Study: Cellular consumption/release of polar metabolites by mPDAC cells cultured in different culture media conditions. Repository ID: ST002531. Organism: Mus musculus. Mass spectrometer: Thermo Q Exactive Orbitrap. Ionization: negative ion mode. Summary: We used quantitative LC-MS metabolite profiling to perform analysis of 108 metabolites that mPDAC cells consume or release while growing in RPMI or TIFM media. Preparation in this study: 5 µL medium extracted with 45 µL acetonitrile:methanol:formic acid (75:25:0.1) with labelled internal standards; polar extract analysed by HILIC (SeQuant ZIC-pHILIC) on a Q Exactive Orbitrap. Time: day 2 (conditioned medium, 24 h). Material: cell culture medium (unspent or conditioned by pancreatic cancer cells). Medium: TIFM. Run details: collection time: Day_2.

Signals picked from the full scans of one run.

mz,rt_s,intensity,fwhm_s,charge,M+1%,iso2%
523.385,370,8.0e4,15,-,-,-
586.761,370,8.0e4,7,-,-,-
108.137,370,7.7e4,14,-,-,-
256.744,370,7.1e4,13,-,-,-
143.109,370,6.4e4,21,-,-,-
360.117,370,6.3e4,15,-,-,-
211.732,370,6.1e4,19,-,-,-
232.615,370,5.9e4,14,-,-,-
245.159,370,5.8e4,16,-,-,-
193.542,370,5.5e4,7,-,-,-
176.458,370,5.3e4,7,-,-,-
121.884,370,4.7e4,19,-,-,-
74.232,370,4.4e4,19,-,-,-
753.669,371,8.8e4,9,-,-,-
129.018,371,8.5e4,9,-,-,-
261.053,371,7.6e4,16,-,-,-
258.923,371,7.5e4,45,-,-,-
165.602,371,7.1e4,12,-,-,-
271.329,371,6.9e4,6,-,-,-
264.922,371,6.9e4,14,-,-,-
168.752,371,6.5e4,18,-,-,-
119.947,371,6.3e4,13,-,-,-
92.471,371,6.2e4,20,-,-,-
138.041,371,6.1e4,13,-,-,-
206.069,371,6.0e4,16,-,-,-
119.313,371,5.9e4,21,-,-,-
85.013,371,5.9e4,11,-,-,-
173.091,371,5.7e4,20,-,-,-
152.924,371,5.7e4,12,-,-,-
74.226,371,5.7e4,8,-,-,-
125.902,371,5.4e4,14,-,-,-
155.718,371,5.3e4,15,-,-,-
232.613,371,5.3e4,20,-,-,-
85.250,371,5.1e4,9,-,-,-
74.531,371,4.8e4,15,-,-,-
73.602,371,4.3e4,18,-,-,-
78.090,371,3.8e4,20,-,-,-
118.032,372,2.0e5,21,-,-,-
159.471,372,1.9e5,12,-,-,-
637.870,372,1.6e5,7,-,-,-
662.396,372,1.0e5,15,-,-,-
210.014,372,8.6e4,22,-,-,-
250.852,372,8.1e4,18,-,-,-
463.935,372,7.9e4,7,-,-,-
205.875,372,7.4e4,16,-,-,-
261.044,372,7.3e4,7,-,-,-
136.086,372,7.0e4,19,-,-,-
237.872,372,7.0e4,13,-,-,-
188.418,372,6.8e4,19,-,-,-
85.030,372,6.7e4,25,-,-,-
192.245,372,6.5e4,18,-,-,-
312.353,372,6.4e4,9,-,-,-
188.427,372,6.1e4,5,-,-,-
146.693,372,5.8e4,18,-,-,-
231.051,372,5.5e4,13,-,-,-
115.603,372,5.4e4,20,-,-,-
158.589,372,5.2e4,20,-,-,-
179.924,372,5.1e4,8,-,-,-
74.220,372,4.8e4,18,-,-,-
77.757,372,4.6e4,7,-,-,-
85.207,372,4.4e4,13,-,-,-
162.539,372,4.3e4,21,-,-,-
80.141,372,3.8e4,15,-,-,-
179.057,373,2.4e5,14,-,-,-
114.025,373,2.1e5,18,-,-,-
865.180,373,1.2e5,21,-,-,-
182.068,373,1.1e5,11,-,-,-
93.040,373,8.0e4,11,-,-,-
350.361,373,7.3e4,21,-,-,-
71.014,373,7.0e4,16,-,-,-
128.692,373,6.4e4,20,-,-,-
320.557,373,6.0e4,12,-,-,-
85.210,373,5.2e4,20,-,-,-
123.869,373,4.9e4,12,-,-,-
130.846,373,4.9e4,20,-,-,-
287.174,373,4.9e4,21,-,-,-
301.905,373,4.5e4,13,-,-,-
74.224,373,3.7e4,8,-,-,-
294.402,374,9.0e4,14,-,-,-
159.531,374,8.6e4,15,-,-,-
340.655,374,7.8e4,8,-,-,-
469.732,374,7.3e4,19,-,-,-
341.014,374,7.2e4,14,-,-,-
149.316,374,6.2e4,16,-,-,-
85.213,374,6.0e4,12,-,-,-
144.137,374,5.5e4,18,-,-,-
74.246,374,5.1e4,13,-,-,-
79.105,374,4.8e4,11,-,-,-
903.486,374,4.6e4,13,-,-,-
192.003,376,6.7e4,21,-,-,-
117.035,376,6.4e4,9,-,-,-
92.048,376,6.1e4,12,-,-,-
87.010,377,2.2e5,22,-,-,-
193.000,377,2.1e5,23,-,-,-
423.933,377,1.1e5,19,-,-,-
271.318,377,9.4e4,6,-,-,-
463.948,377,6.6e4,19,-,-,-
184.704,377,6.1e4,21,-,-,-
411.494,377,5.2e4,13,-,-,-
107.594,377,4.1e4,7,-,-,-
89.047,378,1.5e5,8,-,-,-
637.898,378,1.2e5,6,-,-,-
227.528,378,4.5e4,6,-,-,-
129.020,378,4.3e4,22,-,-,-
90.031,379,1.0e5,9,-,-,-
92.027,379,9.0e4,8,-,-,-
246.069,379,3.9e4,17,-,-,-
247.065,380,1.6e5,20,-,-,-
89.038,380,1.4e5,14,-,-,-
170.041,380,8.2e4,21,-,-,-
334.950,380,6.7e4,8,-,-,-
207.947,380,3.3e4,9,-,-,-
166.996,380,3.3e4,7,-,-,-
159.472,381,9.6e4,12,-,-,-
188.410,381,4.1e4,5,-,-,-
273.078,381,2.8e4,8,-,-,-
145.972,381,2.3e4,13,-,-,-
243.901,383,4.4e4,7,-,-,-
107.054,383,3.1e4,18,-,-,-
112.053,384,8.5e4,39,-,-,-
202.110,385,1.2e5,13,-,-,-
209.951,385,1.2e5,8,-,-,-
160.099,385,9.7e4,14,-,-,-
204.089,385,7.4e4,14,-,-,-
158.120,386,8.9e4,14,-,-,-
101.982,386,6.1e4,17,-,-,-
264.111,387,1.4e5,14,-,-,-
212.043,387,1.2e5,21,-,-,-
94.978,387,5.2e4,6,-,-,-
254.884,387,4.5e4,13,-,-,-
277.966,387,4.4e4,14,-,-,-
295.923,387,3.8e4,17,-,-,-
159.414,387,3.5e4,9,-,-,-
350.863,387,3.2e4,9,-,-,-
348.094,387,3.0e4,13,-,-,-
124.985,389,8.2e4,17,-,-,-
81.046,389,2.4e4,40,-,-,-
80.966,390,3.4e4,32,-,-,-
115.005,390,3.4e4,18,-,-,-
113.000,390,2.8e4,25,-,-,-
185.966,390,2.5e4,17,-,-,-
117.057,390,2.4e4,6,-,-,-
315.930,391,3.7e4,17,-,-,-
237.952,392,2.1e5,22,-,-,-
220.938,392,2.6e4,43,-,-,-
216.101,392,2.1e4,8,-,-,-
130.083,393,6.6e4,8,-,-,-
314.933,393,5.8e4,18,-,-,-
130.074,393,2.4e4,14,-,-,-
356.175,393,2.4e4,13,-,-,-
168.052,393,2.1e4,18,-,-,-
423.969,394,2.4e4,6,-,-,-
193.064,396,1.5e5,7,-,-,-
131.085,396,3.9e4,15,-,-,-
277.934,396,2.2e4,18,-,-,-
136.108,397,1.1e5,14,-,-,-
105.001,397,6.7e4,44,-,-,-
157.125,397,2.7e4,37,-,-,-
137.992,397,2.4e4,74,-,-,-
169.851,397,2.2e4,15,-,-,-
257.927,397,2.1e4,43,-,-,-
300.123,398,6.8e4,26,-,-,-
91.041,398,2.9e4,36,-,-,-
179.069,398,2.2e4,12,-,-,-
152.004,399,1.0e5,27,1,19,-
226.077,399,2.5e4,11,-,-,-
331.076,399,2.4e4,15,-,-,-
130.052,399,2.1e4,34,-,-,-
169.100,400,1.0e5,26,-,-,-
304.055,400,5.2e4,14,-,-,-
94.984,400,4.7e4,25,-,-,-
275.937,400,2.4e4,15,-,-,-
388.144,400,2.3e4,9,-,-,-
340.050,400,2.2e4,14,-,-,-
140.720,400,2.1e4,9,-,-,-
334.060,402,7.7e4,17,-,-,-
134.083,402,6.1e4,12,-,-,-
247.071,402,5.9e4,13,-,-,-
384.156,402,5.7e4,12,-,-,-
130.093,402,5.0e4,5,-,-,-
212.061,402,4.1e4,8,-,-,-
118.994,402,3.9e4,48,-,-,-
91.032,402,2.8e4,6,-,-,-
406.138,402,2.7e4,11,-,-,-
88.041,402,2.0e4,15,-,-,-
330.072,403,1.5e5,17,-,-,-
139.020,403,1.1e5,14,-,-,-
244.966,403,3.4e4,44,-,-,-
351.059,403,3.3e4,8,-,-,-
199.002,403,3.1e4,19,-,-,-
134.974,403,2.5e4,24,-,-,-
76.971,404,1.7e5,39,-,-,-
276.934,404,7.9e4,40,-,-,-
166.083,404,7.9e4,30,-,-,-
423.930,404,4.3e4,10,-,-,-
270.067,404,3.5e4,15,-,-,-
138.972,404,3.0e4,45,-,-,-
74.025,404,2.8e4,25,-,-,-
355.047,404,2.4e4,11,-,-,-
196.050,404,2.3e4,24,-,-,-
238.110,404,2.3e4,29,-,-,-
96.978,405,1.8e5,114,-,-,-
128.031,405,7.2e4,5,-,-,-
244.034,405,4.1e4,15,-,-,-
139.027,405,3.9e4,21,-,-,-
246.964,405,2.0e4,23,-,-,-
126.906,406,1.5e5,19,-,-,-
116.036,406,1.4e5,25,-,-,-
289.058,406,2.9e4,13,-,-,-
201.115,406,2.5e4,23,-,-,-
141.925,408,3.3e4,30,-,-,-
115.004,408,3.0e4,45,-,-,-
162.079,408,2.5e4,13,-,-,-
553.743,408,2.1e4,8,-,-,-
190.054,409,7.3e4,6,-,-,-
270.978,409,2.5e4,18,-,-,-
358.041,410,7.7e4,20,-,-,-
330.999,410,7.1e4,18,-,-,-
208.936,410,5.2e4,23,-,-,-
191.033,410,3.6e4,36,-,-,-
307.087,410,3.5e4,12,-,-,-
637.889,410,3.2e4,13,-,-,-
423.963,410,3.0e4,10,-,-,-
188.038,410,2.2e4,15,-,-,-
150.041,411,1.6e5,18,-,-,-
411.093,411,5.2e4,24,-,-,-
113.025,411,4.0e4,21,-,-,-
94.979,411,3.8e4,17,-,-,-
253.021,411,3.7e4,24,-,-,-
185.078,411,3.7e4,31,-,-,-
399.990,411,2.6e4,10,-,-,-
94.991,411,2.6e4,15,-,-,-
242.105,411,2.4e4,19,-,-,-
408.977,411,2.0e4,14,-,-,-
210.933,412,2.5e4,24,-,-,-
140.920,412,2.3e4,24,-,-,-
278.090,413,8.1e4,24,-,-,-
310.904,413,3.0e4,17,-,-,-
128.998,413,2.8e4,42,-,-,-
396.119,413,2.4e4,15,-,-,-
377.051,415,4.4e4,18,-,-,-
299.071,415,2.6e4,18,-,-,-
149.048,416,1.9e5,17,-,-,-
283.107,416,3.5e4,29,-,-,-
143.036,416,2.8e4,8,-,-,-
637.905,416,2.6e4,8,-,-,-
76.971,417,1.6e5,12,-,-,-
140.084,417,6.6e4,20,-,-,-
225.066,417,5.9e4,18,-,-,-
131.036,417,5.5e4,30,-,-,-
153.062,417,4.2e4,19,-,-,-
124.008,417,2.2e4,36,-,-,-
137.988,419,2.5e4,25,-,-,-
228.934,419,2.1e4,23,-,-,-
142.918,419,2.0e4,27,-,-,-
195.053,421,5.0e4,18,-,-,-
265.150,421,3.2e4,23,-,-,-
171.068,421,2.5e4,50,-,-,-
133.033,421,2.4e4,11,-,-,-
553.695,422,3.0e4,5,-,-,-
128.031,423,2.6e5,14,-,-,-
138.989,423,7.7e4,127,-,-,-
107.935,423,2.4e4,48,-,-,-
147.031,424,3.7e4,38,-,-,-
637.885,424,3.3e4,8,-,-,-
423.940,424,2.9e4,8,-,-,-
131.011,424,2.8e4,21,-,-,-
753.653,424,2.7e4,14,-,-,-
328.978,425,1.4e5,33,1,15,-
76.971,425,1.1e5,5,-,-,-
133.036,425,3.3e4,10,-,-,-
133.015,425,3.0e4,12,-,-,-
115.922,425,2.8e4,30,-,-,-
350.364,425,2.3e4,20,-,-,-
195.028,425,2.2e4,13,-,-,-
541.275,425,2.0e4,14,-,-,-
242.963,427,2.8e4,37,-,-,-
150.964,427,2.4e4,14,-,-,-
304.007,428,5.7e4,35,-,-,-
212.019,428,3.9e4,30,-,-,-
523.384,428,2.1e4,13,-,-,-
160.028,429,1.6e5,31,-,-,-
190.011,429,4.4e4,25,-,-,-
230.968,429,2.6e4,22,-,-,-
270.891,429,2.3e4,24,-,-,-
146.693,429,2.3e4,23,-,-,-
457.959,429,2.1e4,17,-,-,-
264.922,429,2.0e4,31,-,-,-
150.019,430,1.3e5,25,-,-,-
128.052,430,1.1e5,12,-,-,-
309.017,430,7.8e4,36,-,-,-
128.045,430,6.7e4,14,-,-,-
405.977,430,3.4e4,17,-,-,-
123.298,430,3.3e4,32,-,-,-
127.998,430,2.6e4,19,-,-,-
133.048,431,1.9e5,20,-,-,-
128.043,431,1.9e5,19,-,-,-
128.021,431,1.9e5,10,-,-,-
279.062,431,1.3e5,15,-,-,-
297.000,431,1.1e5,36,-,-,-
133.039,431,8.4e4,7,-,-,-
133.060,431,7.8e4,13,-,-,-
159.475,431,6.5e4,11,-,-,-
133.044,431,5.5e4,11,-,-,-
423.959,431,5.5e4,7,-,-,-
133.066,431,4.8e4,23,-,-,-
334.982,431,3.5e4,10,-,-,-
294.402,431,2.9e4,24,-,-,-
159.533,431,2.8e4,21,-,-,-
167.026,431,2.5e4,16,-,-,-
380.908,431,2.4e4,12,-,-,-
98.819,431,2.3e4,12,-,-,-
94.773,431,2.2e4,19,-,-,-
99.418,431,2.2e4,20,-,-,-
586.757,431,2.2e4,19,-,-,-
82.637,431,2.1e4,25,-,-,-
256.743,431,2.1e4,12,-,-,-
463.613,431,2.1e4,8,-,-,-
284.079,433,1.0e5,15,-,-,-
350.359,433,3.3e4,8,-,-,-
469.738,433,2.6e4,37,-,-,-
267.114,434,1.3e5,17,-,-,-
227.962,434,1.1e5,25,-,-,-
354.145,434,7.2e4,15,-,-,-
232.979,434,5.0e4,19,-,-,-
218.007,434,4.0e4,21,-,-,-
306.017,434,3.9e4,16,-,-,-
142.984,434,3.4e4,17,-,-,-
206.220,434,2.7e4,7,-,-,-
250.853,434,2.5e4,32,-,-,-
156.008,434,2.4e4,25,-,-,-
149.317,434,2.3e4,30,-,-,-
104.413,434,2.2e4,21,-,-,-
115.603,434,2.2e4,26,-,-,-
87.592,434,2.2e4,19,-,-,-
98.809,434,2.2e4,25,-,-,-
395.753,434,2.1e4,30,-,-,-
74.216,434,2.0e4,12,-,-,-
129.034,435,1.8e5,19,-,-,-
349.128,435,1.3e5,14,1,18,-
196.024,435,8.7e4,22,-,-,-
134.050,435,7.8e4,19,-,-,-
243.083,435,4.3e4,15,-,-,-
662.394,435,4.2e4,21,-,-,-
637.894,435,4.2e4,22,-,-,-
121.005,435,3.8e4,25,-,-,-
668.086,435,3.5e4,10,-,-,-
261.093,435,3.2e4,15,-,-,-
289.096,435,2.9e4,12,-,-,-
340.781,435,2.8e4,7,-,-,-
309.025,435,2.7e4,19,-,-,-
463.882,435,2.6e4,10,-,-,-
312.354,435,2.5e4,27,-,-,-
98.814,435,2.5e4,10,-,-,-
287.176,435,2.5e4,27,-,-,-
74.213,435,2.3e4,12,-,-,-
71.795,435,2.3e4,21,-,-,-
71.014,435,2.3e4,13,-,-,-
217.036,435,2.2e4,24,-,-,-
366.170,435,2.1e4,6,-,-,-
133.049,436,2.1e5,13,-,-,-
224.025,436,1.2e5,35,-,-,-
384.998,436,1.0e5,36,1,26,-
143.917,436,7.1e4,53,-,-,-
228.971,436,6.7e4,32,-,-,-
159.473,436,6.6e4,11,-,-,-
128.057,436,5.8e4,6,-,-,-
229.042,436,5.8e4,30,-,-,-
115.034,436,4.7e4,26,-,-,-
159.530,436,3.4e4,7,-,-,-
125.901,436,3.4e4,7,-,-,-
131.046,436,3.2e4,7,-,-,-
865.166,436,3.2e4,38,-,-,-
340.590,436,3.0e4,6,-,-,-
250.041,436,3.0e4,20,-,-,-
288.086,437,9.8e4,16,-,-,-
201.115,437,8.8e4,17,-,-,-
423.933,437,7.2e4,12,-,-,-
128.025,437,6.5e4,19,-,-,-
91.001,437,6.4e4,10,-,-,-
201.041,437,5.5e4,19,-,-,-
361.970,437,3.8e4,27,-,-,-
108.008,437,3.3e4,17,-,-,-
753.675,437,3.0e4,10,-,-,-
174.042,437,2.7e4,24,-,-,-
371.124,437,2.7e4,16,-,-,-
271.319,437,2.6e4,13,-,-,-
250.850,437,2.3e4,29,-,-,-
366.987,437,2.2e4,7,-,-,-
85.197,437,2.2e4,10,-,-,-
308.019,438,1.2e5,36,-,-,-
93.009,438,5.9e4,12,-,-,-
130.043,438,5.0e4,26,-,-,-
469.731,438,2.7e4,12,-,-,-
457.959,440,3.0e4,10,-,-,-
379.981,441,2.4e5,36,1,20,15
141.987,441,5.4e4,30,-,-,-
91.008,442,6.0e4,11,-,-,-
80.975,442,3.8e4,23,-,-,-
143.072,442,2.1e4,40,-,-,-
